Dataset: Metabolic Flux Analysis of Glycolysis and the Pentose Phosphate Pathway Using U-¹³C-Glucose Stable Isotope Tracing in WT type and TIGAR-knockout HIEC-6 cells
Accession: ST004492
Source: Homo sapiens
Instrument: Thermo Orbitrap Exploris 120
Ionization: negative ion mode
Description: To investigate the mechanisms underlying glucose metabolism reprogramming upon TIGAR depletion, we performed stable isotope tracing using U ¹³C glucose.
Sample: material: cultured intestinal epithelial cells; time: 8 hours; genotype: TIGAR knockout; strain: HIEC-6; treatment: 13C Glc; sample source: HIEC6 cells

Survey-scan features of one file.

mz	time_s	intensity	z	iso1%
324.9145	396	1.8e5	-	-
671.0687	396	4.7e5	-	-
133.0143	396	2.8e5	-	-
615.1460	396	4.1e5	1	21
554.1231	396	3.9e5	1	29
334.0318	396	3.4e5	1	28
73.0295	396	2.1e5	-	-
569.0584	396	2.0e5	-	-
617.1660	396	1.9e5	1	57
362.9940	396	1.3e6	1	8
78.9590	396	9.0e5	-	-
128.0353	396	6.5e5	-	-
201.0710	396	5.3e5	1	17
274.8722	396	4.4e5	-	-
159.9392	396	3.4e5	-	-
363.9916	396	3.2e5	-	-
296.0634	396	2.7e5	2	40
733.0520	396	1.7e5	-	-
193.0264	397	1.4e6	1	15
539.8788	397	1.3e6	1	9
487.9780	397	7.6e5	1	11
402.9949	397	6.2e5	-	-
114.9493	397	4.4e5	-	-
112.0121	397	3.8e5	-	-
113.0155	397	3.7e5	-	-
269.4357	397	3.6e5	-	-
307.0753	397	3.5e5	2	50
197.8950	397	3.2e5	-	-
287.9211	397	2.7e5	-	-
194.9009	397	1.8e5	-	-
306.0720	397	1.8e6	2	30
633.1267	397	1.6e6	1	25
615.1585	397	1.6e6	1	37
111.0088	397	8.8e5	-	-
306.0766	397	8.7e5	1	11
306.0670	397	7.6e5	2	19
334.0264	397	7.1e5	1	23
338.0487	397	7.0e5	1	11
111.0200	397	4.2e5	-	-
281.0375	397	4.1e5	-	-
168.9894	397	3.7e5	-	-
459.9123	397	2.7e5	-	-
143.0462	397	2.3e5	-	-
350.8604	397	2.2e5	-	-
74.2296	397	2.2e5	-	-
538.0217	397	1.9e5	-	-
307.0702	397	1.9e5	2	45
333.0286	397	1.7e6	2	42
254.0782	397	3.4e5	-	-
668.5643	397	3.3e5	-	-
631.0590	397	3.2e5	1	41
599.8998	397	3.1e5	-	-
232.9536	397	2.2e5	-	-
649.1015	397	2.1e5	-	-
191.0198	397	1.8e6	-	-
361.9962	397	6.9e5	-	-
564.9518	397	3.4e5	1	25
442.0171	397	3.3e5	1	17
99.9256	397	2.8e5	-	-
380.9627	397	2.7e5	-	-
672.0761	397	2.6e5	1	51
603.9709	397	2.5e5	1	50
74.1187	397	2.3e5	-	-
427.8514	397	2.3e5	-	-
178.8843	398	4.3e5	-	-
544.8955	398	2.7e5	-	-
196.0364	398	2.2e5	-	-
504.9430	398	2.1e5	-	-
78.9590	398	1.0e6	-	-
690.0445	398	4.5e5	1	46
214.8593	398	1.5e6	-	-
689.0462	398	4.0e5	-	-
655.1090	398	3.1e5	-	-
603.4717	398	2.3e5	-	-
598.9021	399	3.1e5	-	-
117.9287	399	1.2e6	-	-
269.9104	399	3.5e5	-	-
538.8811	399	3.4e5	-	-
561.8606	399	2.6e5	-	-
200.8512	399	2.3e5	-	-
388.8932	399	1.7e5	1	28
214.8593	400	1.8e6	-	-
316.7791	400	5.0e5	-	-
191.9839	400	4.4e5	-	-
317.7792	401	1.9e5	-	-
135.8948	401	8.1e5	-	-
201.0255	401	4.3e5	-	-
178.8441	401	1.7e5	-	-
296.8293	402	3.3e5	-	-
137.8919	402	2.5e5	-	-
340.7960	402	1.9e5	-	-
99.9257	402	3.9e5	-	-
117.9288	403	1.5e6	-	-
276.8205	403	5.3e5	-	-
96.9696	404	2.5e5	-	-
292.8367	404	4.6e5	-	-
117.9288	405	1.4e6	-	-
168.9893	405	3.3e5	-	-
579.0271	405	5.5e5	1	22
607.0292	405	2.3e5	1	11
585.0472	405	1.4e6	1	14
214.8593	405	1.3e6	-	-
177.9031	405	3.5e5	-	-
590.0641	406	2.5e5	-	-
176.8953	406	1.0e6	-	-
141.0169	406	7.4e5	-	-
191.9839	406	5.4e5	-	-
177.9031	407	3.6e5	-	-
131.0826	407	6.9e5	-	-
135.8948	407	6.9e5	-	-
118.9269	407	5.1e5	-	-
99.9257	407	4.3e5	-	-
176.8953	407	1.2e6	-	-
168.9893	407	3.8e5	-	-
96.9696	407	2.8e5	-	-
137.8919	407	2.3e5	-	-
192.9114	408	1.5e6	-	-
135.8948	408	6.9e5	-	-
99.9257	408	3.9e5	-	-
190.9860	408	2.2e5	-	-
114.9341	408	8.6e5	-	-
141.0169	408	7.8e5	-	-
131.0826	409	1.3e6	1	6
168.9893	409	3.3e5	-	-
192.9114	409	1.6e6	-	-
176.8953	409	1.4e6	-	-
177.9031	409	5.1e5	-	-
255.1075	409	3.4e5	1	9
156.0779	409	1.7e5	-	-
236.9528	410	8.7e5	-	-
114.9341	410	8.3e5	-	-
191.9839	410	5.8e5	-	-
99.9257	410	4.1e5	-	-
177.8953	410	2.0e5	-	-
284.9196	410	1.8e5	-	-
290.0431	410	4.2e5	1	16
289.0452	410	2.9e5	-	-
369.1980	410	2.2e5	1	16
99.9257	410	3.9e5	-	-
314.9302	411	1.9e5	-	-
135.8948	411	6.1e5	-	-
141.0169	412	7.8e5	-	-
192.9114	412	1.4e6	-	-
176.8953	412	1.3e6	-	-
192.9114	413	1.4e6	-	-
131.0826	413	7.0e5	-	-
99.9257	413	3.9e5	-	-
114.9341	413	8.0e5	-	-
135.8948	415	6.5e5	1	8
191.9839	415	6.3e5	-	-
114.9341	416	8.4e5	-	-
218.9583	416	2.1e5	-	-
168.9894	416	3.6e5	-	-
238.9688	416	2.0e5	-	-
99.9257	416	4.2e5	-	-
369.9250	417	2.0e5	-	-
141.0169	418	8.5e5	-	-
370.9227	418	2.5e5	-	-
218.8519	419	4.8e5	-	-
168.9894	419	3.4e5	-	-
78.9590	419	2.2e5	-	-
214.8593	419	9.5e5	-	-
191.9838	419	6.1e5	-	-
199.8510	419	4.4e5	-	-
137.8919	419	2.5e5	-	-
99.9257	419	3.8e5	-	-
296.8293	420	2.3e5	-	-
190.9860	420	2.1e5	-	-
168.9893	420	3.6e5	-	-
295.8311	420	8.5e5	1	7
276.8205	420	3.5e5	-	-
292.8367	420	3.2e5	-	-
135.8948	421	6.9e5	-	-
114.9341	423	7.9e5	-	-
235.9789	423	1.9e5	-	-
177.9031	423	4.4e5	-	-
236.9528	423	8.3e5	-	-
168.9894	423	4.1e5	-	-
194.8999	424	2.3e5	-	-
99.9257	424	4.2e5	-	-
154.9474	424	2.0e5	-	-
118.9269	425	5.1e5	-	-
168.9894	425	4.0e5	-	-
238.9128	425	3.8e5	-	-
262.0369	425	2.9e5	-	-
192.9114	425	1.7e6	-	-
135.8948	425	6.6e5	-	-
236.9528	426	1.2e6	-	-
114.9341	426	9.2e5	-	-
196.9028	426	8.6e5	-	-
154.9474	426	2.6e5	-	-
99.9257	426	4.2e5	-	-
261.0391	426	2.9e5	-	-
115.9207	426	2.8e5	-	-
78.9590	426	1.9e5	-	-
135.8948	427	6.1e5	-	-
304.9790	427	5.8e5	1	5
408.1423	427	4.5e5	-	-
177.8953	427	2.5e5	-	-
407.1446	427	2.1e5	-	-
322.0581	427	7.5e5	1	11
192.9114	427	1.7e6	-	-
100.9336	427	3.7e5	-	-
314.9302	427	2.5e5	-	-
236.9528	428	1.1e6	1	3
177.9031	428	5.1e5	-	-
237.9528	428	1.8e5	1	15
176.8953	428	1.6e6	-	-
321.0602	428	3.0e5	1	12
227.1014	428	2.6e5	-	-
284.9196	428	2.2e5	-	-
114.9341	428	8.7e5	-	-
191.9839	428	5.7e5	-	-
274.8800	428	2.4e5	-	-
194.9125	429	2.2e5	-	-
270.8887	429	1.7e5	-	-
273.8831	430	5.9e5	-	-
99.9257	430	4.1e5	-	-
194.9096	431	4.9e5	-	-
194.9010	431	2.0e5	-	-
158.9391	431	9.6e5	-	-
194.8998	431	2.3e5	-	-
114.9341	431	8.4e5	-	-
177.9031	432	4.5e5	-	-
168.9894	432	4.1e5	1	6
114.9341	433	7.8e5	-	-
145.0983	434	9.9e5	-	-
168.9894	434	3.9e5	-	-
214.8593	435	7.2e5	-	-
141.0169	435	7.8e5	-	-
192.9114	436	1.2e6	-	-
177.9031	436	3.9e5	-	-
145.0983	436	6.6e5	-	-
99.9257	436	3.5e5	-	-
168.9894	438	4.3e5	1	5
78.9590	438	2.0e5	-	-
114.9341	438	7.6e5	-	-
201.0255	438	1.9e5	-	-
141.0169	439	7.7e5	-	-
191.9839	439	5.1e5	-	-
201.0255	439	2.0e5	-	-
238.8357	439	2.0e5	-	-
199.8510	440	4.6e5	-	-
118.9269	440	4.5e5	-	-
135.8948	440	6.3e5	-	-
137.8918	440	2.2e5	-	-
214.8593	441	8.3e5	-	-
141.0169	441	8.2e5	-	-
99.9257	441	3.7e5	-	-
235.9789	441	1.8e5	-	-
178.8441	441	1.8e5	-	-
168.9894	442	3.9e5	-	-
214.8593	443	8.4e5	-	-
134.0472	443	1.7e5	-	-
132.9002	444	3.1e5	-	-
135.8948	444	6.2e5	-	-
214.8593	444	8.7e5	-	-
114.9341	444	7.4e5	-	-
218.8519	444	4.5e5	-	-
234.8722	444	2.0e5	-	-
238.8701	445	2.1e5	-	-
237.8712	445	2.2e5	-	-
141.0169	446	7.5e5	-	-
240.8707	446	3.2e5	-	-
168.9893	447	4.3e5	-	-
340.7960	447	3.2e5	-	-
337.7965	447	2.3e5	-	-
316.7791	447	2.2e5	-	-
191.9838	448	5.5e5	-	-
338.7953	448	2.3e5	-	-
334.7975	448	2.0e5	-	-
295.8311	449	1.0e6	-	-
137.8918	449	2.4e5	1	8
114.9341	449	6.9e5	-	-
199.8516	449	3.3e5	-	-
117.9287	449	1.5e6	-	-
214.8593	450	7.6e5	-	-
191.9838	450	5.0e5	-	-
168.9893	450	4.2e5	-	-
132.9002	450	2.7e5	-	-
276.8205	451	4.2e5	-	-
132.9002	451	2.8e5	-	-
136.8917	452	1.7e6	-	-
135.8950	452	5.7e5	-	-
292.8367	452	3.8e5	-	-
296.8293	452	2.6e5	-	-
214.8593	453	7.1e5	-	-
114.9341	453	6.6e5	-	-
176.8953	453	6.6e5	-	-
135.8948	454	6.5e5	-	-
168.9893	454	4.0e5	-	-
191.9838	455	4.8e5	-	-
117.9287	455	1.5e6	-	-
192.9114	455	7.2e5	-	-
114.9341	455	7.0e5	-	-
132.9002	457	2.8e5	-	-
114.9341	457	6.9e5	-	-
168.9894	457	4.4e5	-	-
135.8948	458	6.3e5	-	-
137.8918	458	2.2e5	-	-
135.8948	460	6.1e5	-	-
137.8918	460	2.3e5	-	-
114.9341	461	6.9e5	-	-
135.8949	461	5.8e5	-	-
99.9257	461	3.3e5	-	-
214.8593	462	7.9e5	-	-
192.9114	463	7.0e5	-	-
135.8948	464	5.8e5	-	-
132.9002	464	2.9e5	-	-
233.8671	464	2.7e5	-	-
214.8593	464	7.0e5	-	-
192.9114	465	6.8e5	-	-
168.9894	465	4.3e5	-	-
223.0284	465	6.1e5	-	-
176.8953	466	5.6e5	-	-
135.8950	466	5.3e5	-	-
132.9002	467	2.8e5	-	-
191.9838	467	4.5e5	-	-
99.9257	468	3.0e5	-	-
214.8593	468	7.4e5	-	-
78.9590	469	1.7e5	-	-
141.0169	470	8.1e5	-	-
135.8948	470	6.0e5	-	-
73.0295	470	1.7e5	-	-
99.9257	470	3.1e5	-	-
214.8593	471	6.8e5	-	-
132.9002	471	2.8e5	-	-
137.8919	471	2.2e5	-	-
168.9893	471	4.2e5	-	-
201.0255	471	2.4e5	1	17
114.9341	472	6.5e5	-	-
191.9838	472	4.2e5	-	-
99.9257	473	3.2e5	-	-
78.9590	473	1.7e5	-	-
191.9838	473	4.6e5	-	-
136.8917	474	1.7e6	-	-
141.0169	474	7.0e5	-	-
135.8948	474	5.9e5	-	-
168.9893	474	4.6e5	-	-
99.9257	474	3.6e5	-	-
235.9789	474	1.7e5	-	-
192.9114	476	5.9e5	-	-
135.8948	476	5.8e5	-	-
158.9391	477	9.5e5	-	-
141.0169	477	7.5e5	-	-
99.9257	477	2.9e5	-	-
135.8950	479	5.8e5	-	-
192.9114	479	5.2e5	-	-
199.8510	480	3.2e5	-	-
190.9860	480	1.7e5	-	-
141.0169	481	8.1e5	-	-
132.9002	481	3.0e5	-	-
114.9341	482	6.3e5	-	-
99.9257	482	3.2e5	-	-
137.8918	483	2.2e5	-	-
214.8593	483	5.5e5	-	-
199.8510	484	2.9e5	-	-
117.9287	485	1.3e6	-	-
114.9493	486	1.7e5	-	-
114.9341	486	6.1e5	-	-
120.0316	486	1.7e5	-	-
176.8953	487	4.5e5	-	-
136.8917	487	1.7e6	-	-
132.9002	487	3.1e5	-	-
73.0295	487	1.7e5	-	-
141.0169	488	7.4e5	-	-
99.9258	488	2.7e5	-	-
135.8950	489	5.0e5	-	-
114.9341	489	5.9e5	-	-
99.9257	490	2.7e5	-	-
137.8919	491	2.1e5	-	-
120.0316	491	1.8e5	-	-
195.9058	492	1.3e6	-	-
191.9838	492	3.5e5	-	-
211.9292	492	2.1e5	-	-
99.9257	493	3.1e5	-	-
191.9838	494	3.5e5	-	-
117.9287	494	1.3e6	-	-
141.0169	494	7.5e5	1	7
135.8948	495	6.2e5	-	-
141.0169	496	7.0e5	-	-
223.0284	496	7.9e5	-	-
199.8510	496	2.7e5	-	-
99.9257	497	3.0e5	-	-
132.9002	497	3.1e5	-	-
132.9002	498	2.8e5	-	-
114.9493	498	1.7e5	-	-
168.9894	499	4.9e5	-	-
141.0169	500	7.2e5	-	-
176.8953	500	3.8e5	-	-
158.9391	501	9.5e5	-	-
118.9270	501	3.3e5	-	-
132.9002	501	2.9e5	-	-
141.0169	501	7.4e5	-	-
99.9257	501	2.8e5	-	-
202.0788	502	3.1e5	-	-
99.9257	502	2.7e5	-	-
141.0169	502	6.8e5	-	-
135.8948	503	6.5e5	-	-
99.9257	503	2.8e5	-	-
